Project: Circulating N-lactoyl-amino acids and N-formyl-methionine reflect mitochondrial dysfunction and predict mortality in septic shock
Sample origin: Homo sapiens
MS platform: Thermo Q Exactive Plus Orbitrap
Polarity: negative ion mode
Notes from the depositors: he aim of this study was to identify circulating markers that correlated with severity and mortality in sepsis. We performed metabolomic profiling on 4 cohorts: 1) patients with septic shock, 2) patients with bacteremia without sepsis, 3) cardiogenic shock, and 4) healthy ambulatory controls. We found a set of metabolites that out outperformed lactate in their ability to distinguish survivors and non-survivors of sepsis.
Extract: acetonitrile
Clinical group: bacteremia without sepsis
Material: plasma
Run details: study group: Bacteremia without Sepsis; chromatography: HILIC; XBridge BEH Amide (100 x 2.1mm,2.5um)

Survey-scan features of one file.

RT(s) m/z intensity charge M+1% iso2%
507 233.925 5.8e4 - - -
507 200.945 2.9e4 - - -
511 270.943 2.3e4 - - -
512 292.946 8.7e4 - - -
514 286.912 9.0e4 - - -
515 173.130 7.1e4 - - -
515 313.931 5.7e4 - - -
516 118.952 4.0e4 - - -
518 215.068 2.9e4 - - -
520 172.952 2.4e4 - - -
520 236.919 2.4e4 - - -
521 191.011 3.1e4 - - -
525 191.027 3.6e4 - - -
529 236.871 5.9e4 - - -
530 237.871 9.6e4 - - -
530 239.872 5.9e4 - - -
530 359.990 2.7e4 - - -
531 561.931 2.9e4 - - -
535 91.030 2.3e5 - - -
535 485.936 8.5e4 - - -
535 427.001 4.7e4 - - -
535 191.011 4.4e4 - - -
535 344.204 3.5e4 - - -
536 567.939 5.0e4 - - -
536 344.036 3.0e4 - - -
536 172.025 2.8e4 - - -
536 509.004 2.4e4 - - -
536 501.910 2.3e4 - - -
538 343.004 2.1e5 - - -
538 625.971 3.6e4 - - -
538 130.041 3.0e4 - - -
538 830.939 2.8e4 - - -
538 424.004 2.6e4 - - -
539 136.033 4.4e5 - - -
539 191.029 4.3e4 - - -
539 344.030 3.9e4 - - -
539 479.928 3.5e4 - - -
539 185.949 2.9e4 - - -
539 256.013 2.3e4 - - -
539 448.989 2.3e4 - - -
